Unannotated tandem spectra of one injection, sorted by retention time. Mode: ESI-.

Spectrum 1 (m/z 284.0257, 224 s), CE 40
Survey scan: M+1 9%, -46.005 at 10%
[peak 114.9514 / 45, peak 142.9473 / 59, peak 143.0667 / 28, peak 157.1161 / 22, peak 198.0114 / 27, peak 256.0304 / 100]

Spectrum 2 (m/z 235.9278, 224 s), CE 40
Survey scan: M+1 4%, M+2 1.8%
[peak 120.9951 / 11, peak 162.8943 / 13, peak 185.1117 / 13, peak 216.1573 / 100, peak 216.1829 / 26]

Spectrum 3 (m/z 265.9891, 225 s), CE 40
[peak 50.0667 / 10, peak 87.0325 / 9, peak 130.0874 / 10, peak 133.0155 / 21, peak 134.0479 / 27, peak 136.1424 / 10, peak 150.0413 / 93, peak 214.9481 / 100, peak 214.9734 / 20, peak 219.8450 / 56, peak 219.9853 / 16, peak 238.9994 / 11]

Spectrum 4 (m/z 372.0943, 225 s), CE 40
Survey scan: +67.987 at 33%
[peak 80.0580 / 70, peak 150.0670 / 96, peak 161.9320 / 81, peak 249.0636 / 100, peak 301.0006 / 84]

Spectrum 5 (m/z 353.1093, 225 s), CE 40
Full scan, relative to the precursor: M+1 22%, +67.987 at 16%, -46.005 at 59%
[peak 216.8004 / 100, peak 216.8268 / 74, peak 220.9855 / 27, peak 300.9728 / 31, peak 301.0052 / 39, peak 353.1117 / 30]

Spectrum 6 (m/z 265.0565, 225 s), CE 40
[peak 50.8970 / 48, peak 58.9450 / 48, peak 59.0130 / 94, peak 85.0289 / 58, peak 89.0241 / 100, peak 101.0233 / 52, peak 113.0245 / 70, peak 152.8952 / 71]

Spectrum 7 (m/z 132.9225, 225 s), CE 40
[peak 50.6415 / 100, peak 62.6124 / 92, peak 123.5575 / 95, peak 129.1105 / 98]

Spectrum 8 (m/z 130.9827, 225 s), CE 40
[peak 56.2053 / 52, peak 62.4728 / 100]

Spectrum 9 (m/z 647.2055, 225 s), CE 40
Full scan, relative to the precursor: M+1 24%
[peak 62.3870 / 15, peak 63.4324 / 10, peak 98.3044 / 11, peak 216.2841 / 100, peak 300.9735 / 12, peak 301.0070 / 20, peak 461.9070 / 11]

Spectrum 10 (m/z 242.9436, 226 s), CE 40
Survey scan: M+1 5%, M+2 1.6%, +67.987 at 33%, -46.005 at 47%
[peak 73.9732 / 3, peak 78.9587 / 3, peak 118.9660 / 14, peak 141.0676 / 3, peak 146.9604 / 72, peak 174.9554 / 100]

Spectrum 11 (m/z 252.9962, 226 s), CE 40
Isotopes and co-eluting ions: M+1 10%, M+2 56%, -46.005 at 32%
[peak 50.8950 / 16, peak 104.8663 / 16, peak 119.0115 / 37, peak 155.8158 / 16, peak 163.0026 / 45, peak 206.9933 / 62, peak 214.8572 / 100, peak 214.8841 / 87, peak 225.0052 / 16, peak 252.9971 / 23]

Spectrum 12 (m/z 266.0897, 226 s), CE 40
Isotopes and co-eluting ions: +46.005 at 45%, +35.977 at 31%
[peak 57.0165 / 6, peak 108.1407 / 5, peak 133.0160 / 16, peak 134.0475 / 12, peak 150.0412 / 58, peak 214.1898 / 100, peak 219.8456 / 30, peak 219.9849 / 10, peak 266.0894 / 67]

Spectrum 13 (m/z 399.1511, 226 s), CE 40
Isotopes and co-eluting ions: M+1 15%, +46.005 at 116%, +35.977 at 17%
[peak 90.9550 / 46, peak 101.0236 / 76, peak 125.8623 / 51, peak 161.0456 / 84, peak 237.0993 / 90, peak 300.9875 / 81, peak 399.1553 / 100]

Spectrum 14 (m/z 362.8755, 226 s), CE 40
[peak 71.0130 / 46, peak 77.9385 / 40, peak 99.9256 / 43, peak 295.0069 / 42, peak 295.1068 / 65, peak 300.9731 / 92, peak 301.0125 / 100]

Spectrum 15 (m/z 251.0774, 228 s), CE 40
[peak 59.0132 / 52, peak 183.0279 / 54, peak 194.9282 / 52, peak 251.0812 / 100]

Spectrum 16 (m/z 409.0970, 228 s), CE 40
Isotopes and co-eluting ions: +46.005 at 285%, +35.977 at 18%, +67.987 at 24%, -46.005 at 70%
[peak 88.0334 / 11, peak 89.0240 / 13, peak 93.8927 / 14, peak 214.9864 / 100, peak 215.0122 / 41, peak 300.9722 / 23, peak 301.0117 / 23, peak 341.1107 / 25]

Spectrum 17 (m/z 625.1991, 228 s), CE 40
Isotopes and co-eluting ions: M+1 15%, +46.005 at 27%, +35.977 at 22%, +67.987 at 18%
[peak 233.2190 / 43, peak 300.9892 / 100, peak 301.7515 / 45, peak 360.0252 / 42, peak 389.8566 / 46, peak 517.8682 / 46, peak 593.0482 / 50]

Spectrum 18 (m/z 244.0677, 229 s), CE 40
[peak 147.9650 / 38, peak 214.0571 / 33, peak 216.0754 / 100, peak 244.0709 / 76]

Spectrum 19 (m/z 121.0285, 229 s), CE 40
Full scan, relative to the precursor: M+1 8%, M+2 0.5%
[peak 62.3716 / 7, peak 64.1028 / 6, peak 90.3538 / 8, peak 121.0285 / 100]

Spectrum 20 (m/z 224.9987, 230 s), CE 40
[peak 59.0130 / 62, peak 71.0132 / 46, peak 89.0185 / 32, peak 89.0242 / 100, peak 92.9954 / 34, peak 103.8892 / 30, peak 135.0060 / 36, peak 168.8616 / 27, peak 179.0580 / 74]

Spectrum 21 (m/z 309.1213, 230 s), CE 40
[peak 59.0133 / 17, peak 132.0689 / 20, peak 146.0824 / 39, peak 147.9657 / 18, peak 300.9759 / 25, peak 301.0086 / 32, peak 309.1174 / 100]

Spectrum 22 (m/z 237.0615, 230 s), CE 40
[peak 62.3976 / 35, peak 126.2154 / 34, peak 132.9909 / 51, peak 157.3580 / 34, peak 173.0042 / 40, peak 175.3402 / 36, peak 217.5740 / 39, peak 221.5675 / 56, peak 221.5912 / 100, peak 235.2479 / 37]

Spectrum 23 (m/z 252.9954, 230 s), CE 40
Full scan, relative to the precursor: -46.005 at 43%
[peak 74.0287 / 13, peak 119.0113 / 29, peak 163.0019 / 43, peak 206.9911 / 60, peak 215.0072 / 100, peak 215.0343 / 49, peak 225.0016 / 22]

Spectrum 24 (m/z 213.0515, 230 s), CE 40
[peak 61.9840 / 25, peak 85.0215 / 27, peak 87.0082 / 43, peak 111.0203 / 99, peak 114.0554 / 33, peak 144.9926 / 29, peak 145.0698 / 32, peak 150.9160 / 49, peak 151.0521 / 37, peak 154.1475 / 26, peak 158.9597 / 33, peak 192.9936 / 31, peak 213.0537 / 100]

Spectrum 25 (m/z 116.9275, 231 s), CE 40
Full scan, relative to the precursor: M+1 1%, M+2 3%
[peak 53.7378 / 21, peak 62.3857 / 26, peak 62.3890 / 19, peak 66.7452 / 21, peak 91.6993 / 22, peak 116.9287 / 100]

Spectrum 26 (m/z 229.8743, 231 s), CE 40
[peak 51.9375 / 22, peak 85.9631 / 27, peak 99.9253 / 61, peak 102.9488 / 28, peak 181.8969 / 100, peak 185.9277 / 35, peak 186.0245 / 61]

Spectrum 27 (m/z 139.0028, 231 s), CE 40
[peak 61.0821 / 86, peak 62.3410 / 100, peak 65.2726 / 74, peak 77.6146 / 96, peak 78.3986 / 83, peak 78.9994 / 93, peak 83.1634 / 79]

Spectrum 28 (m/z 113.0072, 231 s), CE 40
[peak 56.2043 / 87, peak 62.3509 / 93, peak 76.6807 / 83, peak 95.6283 / 96, peak 97.3113 / 100]

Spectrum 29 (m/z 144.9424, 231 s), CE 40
[peak 79.1136 / 100]

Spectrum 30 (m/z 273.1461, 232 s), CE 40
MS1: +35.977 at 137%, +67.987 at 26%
[peak 72.0140 / 71, peak 92.9953 / 100, peak 113.9662 / 82, peak 222.0481 / 74]

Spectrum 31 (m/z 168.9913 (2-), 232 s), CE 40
[peak 56.6485 / 10, peak 62.3907 / 15, peak 89.1981 / 12, peak 96.9608 / 21, peak 97.0231 / 12, peak 97.0296 / 35, peak 101.0242 / 18, peak 104.9958 / 11, peak 112.9559 / 25, peak 120.9906 / 28, peak 124.9590 / 39, peak 125.0253 / 32, peak 133.1082 / 13, peak 140.9253 / 11, peak 140.9518 / 29, peak 148.9871 / 17, peak 168.9916 / 68, peak 194.8341 / 12, peak 215.9030 / 15, peak 215.9282 / 100, peak 226.8866 / 11, peak 300.9925 / 37]

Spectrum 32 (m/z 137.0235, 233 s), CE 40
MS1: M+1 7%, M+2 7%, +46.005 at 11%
[peak 52.9597 / 89, peak 59.4344 / 71, peak 61.1921 / 58, peak 62.3765 / 100, peak 77.5822 / 63, peak 114.7564 / 67, peak 116.1273 / 72]

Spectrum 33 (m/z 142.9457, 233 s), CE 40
[peak 62.3471 / 94, peak 64.6292 / 100, peak 101.0593 / 98, peak 119.6200 / 93]

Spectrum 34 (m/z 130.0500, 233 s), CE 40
[peak 64.9213 / 73, peak 70.1016 / 87, peak 84.9912 / 83, peak 113.8886 / 100]

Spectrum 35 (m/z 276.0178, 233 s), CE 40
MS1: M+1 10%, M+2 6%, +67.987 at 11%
[peak 71.0440 / 7, peak 87.9250 / 7, peak 102.9487 / 22, peak 103.9127 / 8, peak 103.9196 / 15, peak 130.0875 / 13, peak 181.8990 / 17, peak 186.0218 / 100, peak 204.0345 / 16, peak 229.8755 / 14, peak 230.0150 / 18, peak 232.0308 / 23, peak 248.0231 / 62]

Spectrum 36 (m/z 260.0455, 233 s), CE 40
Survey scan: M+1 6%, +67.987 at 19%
[peak 127.9410 / 10, peak 130.0784 / 11, peak 130.0864 / 53, peak 155.8612 / 10, peak 230.0364 / 21, peak 232.0527 / 24, peak 255.0826 / 10, peak 260.0451 / 100]

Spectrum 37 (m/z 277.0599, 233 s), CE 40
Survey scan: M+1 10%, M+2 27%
[peak 50.6552 / 36, peak 77.4391 / 35, peak 91.8410 / 36, peak 163.9005 / 39, peak 169.1920 / 38, peak 216.5432 / 63, peak 221.5672 / 100, peak 221.5913 / 65]

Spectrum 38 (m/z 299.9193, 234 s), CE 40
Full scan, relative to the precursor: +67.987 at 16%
[peak 116.9272 / 64, peak 187.9425 / 72, peak 216.0441 / 100, peak 216.0986 / 74, peak 231.9336 / 92]

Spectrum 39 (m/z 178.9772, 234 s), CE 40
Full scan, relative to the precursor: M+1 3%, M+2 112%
[peak 59.0126 / 5, peak 71.0133 / 4, peak 87.0080 / 3, peak 89.0240 / 4, peak 90.9970 / 39, peak 92.9956 / 3, peak 122.9594 / 3, peak 134.9870 / 100, peak 150.9535 / 10, peak 161.0466 / 3, peak 178.9790 / 34]

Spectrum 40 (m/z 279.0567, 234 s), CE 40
[peak 51.7705 / 33, peak 79.9298 / 31, peak 96.4609 / 28, peak 100.4195 / 34, peak 199.1544 / 30, peak 214.9299 / 57, peak 216.4736 / 35, peak 216.4931 / 29, peak 221.5730 / 100, peak 221.5968 / 65]

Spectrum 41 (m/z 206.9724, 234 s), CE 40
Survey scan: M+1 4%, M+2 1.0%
[peak 73.0290 / 5, peak 75.0021 / 15, peak 92.9953 / 3, peak 118.9920 / 68, peak 161.0448 / 15, peak 162.9594 / 3, peak 162.9821 / 100, peak 192.0440 / 3, peak 206.9722 / 48]

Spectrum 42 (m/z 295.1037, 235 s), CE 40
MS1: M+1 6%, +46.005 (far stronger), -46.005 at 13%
[peak 58.9229 / 10, peak 59.0132 / 31, peak 71.0130 / 11, peak 89.0241 / 19, peak 99.9451 / 9, peak 101.0233 / 8, peak 119.0349 / 13, peak 139.8539 / 10, peak 158.9803 / 22, peak 216.1356 / 13, peak 216.1825 / 15, peak 222.0876 / 10, peak 228.8411 / 9, peak 291.3260 / 11, peak 292.0682 / 9, peak 295.1032 / 100]

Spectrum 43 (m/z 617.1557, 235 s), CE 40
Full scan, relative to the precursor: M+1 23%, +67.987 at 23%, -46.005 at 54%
[peak 74.9725 / 44, peak 93.8664 / 42, peak 300.9741 / 60, peak 301.0077 / 100, peak 492.0635 / 55, peak 517.5474 / 48]

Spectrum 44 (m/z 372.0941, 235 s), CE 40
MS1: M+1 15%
[peak 122.0249 / 46, peak 161.8522 / 45, peak 249.0638 / 49, peak 300.9995 / 83, peak 372.0980 / 100]

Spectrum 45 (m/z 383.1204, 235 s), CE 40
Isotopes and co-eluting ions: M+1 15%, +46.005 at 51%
[peak 55.9979 / 44, peak 214.7843 / 100, peak 214.8453 / 67, peak 300.9823 / 74]

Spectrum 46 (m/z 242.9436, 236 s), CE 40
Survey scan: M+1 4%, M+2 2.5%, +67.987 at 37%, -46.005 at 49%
[peak 50.0449 / 3, peak 118.9651 / 15, peak 146.9603 / 71, peak 163.0084 / 3, peak 174.9556 / 100, peak 207.2169 / 3]

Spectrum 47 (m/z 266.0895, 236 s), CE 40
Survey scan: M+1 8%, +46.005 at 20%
[peak 92.9193 / 12, peak 108.0201 / 11, peak 130.0868 / 12, peak 133.0056 / 9, peak 133.0159 / 33, peak 150.0413 / 87, peak 176.0584 / 17, peak 216.7494 / 9, peak 216.7942 / 10, peak 219.8451 / 45, peak 219.9852 / 16, peak 266.0894 / 100]

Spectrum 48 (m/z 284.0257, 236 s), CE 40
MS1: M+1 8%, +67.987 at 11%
[peak 53.9129 / 23, peak 60.0172 / 21, peak 80.1100 / 27, peak 98.9561 / 33, peak 105.0334 / 22, peak 114.9516 / 57, peak 142.9463 / 48, peak 238.0207 / 25, peak 256.0309 / 100]

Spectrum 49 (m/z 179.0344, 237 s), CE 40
[peak 59.0127 / 4, peak 71.0127 / 4, peak 89.0235 / 3, peak 90.9970 / 43, peak 92.9948 / 3, peak 122.9581 / 4, peak 134.9869 / 100, peak 150.9533 / 9, peak 151.0394 / 2, peak 179.0346 / 9]

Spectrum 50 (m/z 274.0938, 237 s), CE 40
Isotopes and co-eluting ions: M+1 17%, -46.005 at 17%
[peak 94.9995 / 24, peak 99.9150 / 23, peak 212.0937 / 41, peak 218.1143 / 62, peak 218.1400 / 100, peak 228.0177 / 27, peak 274.0977 / 34]

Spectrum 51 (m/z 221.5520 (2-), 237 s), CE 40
[peak 59.0131 / 14, peak 61.0341 / 13, peak 62.3633 / 13, peak 70.8093 / 11, peak 85.0287 / 14, peak 96.6632 / 11, peak 101.0244 / 14, peak 120.7420 / 13, peak 174.9200 / 44, peak 192.9285 / 100, peak 219.3054 / 66, peak 244.4157 / 12, peak 303.4531 / 13]

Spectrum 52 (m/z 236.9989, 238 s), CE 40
[peak 50.9095 / 41, peak 87.9246 / 44, peak 102.1370 / 53, peak 103.9198 / 57, peak 132.9911 / 57, peak 145.9646 / 46, peak 152.9965 / 51, peak 213.9680 / 43, peak 216.2685 / 100]

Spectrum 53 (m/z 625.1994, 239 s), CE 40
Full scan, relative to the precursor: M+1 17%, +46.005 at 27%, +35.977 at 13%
[peak 88.9053 / 12, peak 145.0616 / 12, peak 217.1415 / 12, peak 217.1625 / 100, peak 239.0916 / 12, peak 301.0005 / 27, peak 423.5216 / 15]

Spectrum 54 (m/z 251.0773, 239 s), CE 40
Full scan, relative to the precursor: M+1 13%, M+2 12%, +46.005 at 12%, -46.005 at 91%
[peak 59.0129 / 34, peak 76.9043 / 22, peak 129.0197 / 24, peak 194.9269 / 37, peak 219.9937 / 100, peak 251.0792 / 52]

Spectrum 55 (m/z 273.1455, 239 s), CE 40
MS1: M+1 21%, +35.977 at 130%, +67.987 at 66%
[peak 62.8868 / 72, peak 127.9318 / 74, peak 133.0455 / 100, peak 197.0585 / 83]

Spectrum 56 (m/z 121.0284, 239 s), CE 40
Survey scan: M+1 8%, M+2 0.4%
[peak 53.8955 / 6, peak 56.0400 / 6, peak 112.9823 / 6, peak 121.0283 / 100]

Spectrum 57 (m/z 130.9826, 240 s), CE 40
[peak 54.0155 / 71, peak 62.3516 / 84, peak 91.1856 / 74, peak 91.8551 / 69, peak 92.4939 / 80, peak 107.4329 / 72, peak 127.7612 / 100]

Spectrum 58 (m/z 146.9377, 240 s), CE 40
[peak 60.4776 / 59, peak 62.3798 / 100, peak 73.7383 / 62, peak 81.5721 / 60]

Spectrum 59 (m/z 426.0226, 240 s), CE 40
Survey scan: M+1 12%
[peak 78.9586 / 100, peak 148.8568 / 36, peak 207.0862 / 35, peak 301.0073 / 61]

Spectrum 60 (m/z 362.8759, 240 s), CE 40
[peak 57.9532 / 50, peak 76.9470 / 62, peak 215.0468 / 100, peak 215.0922 / 67, peak 232.8475 / 64, peak 301.0012 / 75]

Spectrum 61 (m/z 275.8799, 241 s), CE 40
[peak 84.0930 / 16, peak 102.9484 / 27, peak 181.8985 / 29, peak 186.0217 / 100, peak 212.9332 / 16, peak 230.0160 / 18, peak 248.0262 / 67]

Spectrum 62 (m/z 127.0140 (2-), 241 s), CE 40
[peak 68.9065 / 18, peak 69.7914 / 17, peak 103.2112 / 19, peak 167.0666 / 19, peak 218.9749 / 19, peak 220.2255 / 100]

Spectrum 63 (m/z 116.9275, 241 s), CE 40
[peak 70.8975 / 30, peak 116.9289 / 100]

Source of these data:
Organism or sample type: Triticum aestivum
MS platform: Thermo Q Exactive HF-X Orbitrap
Run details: material: grain; strain: Zhengmai 7698; extract: 80% methanol; method: negative polarity, C18; cultivar: ZM7698; sample source: wheat grains
Study: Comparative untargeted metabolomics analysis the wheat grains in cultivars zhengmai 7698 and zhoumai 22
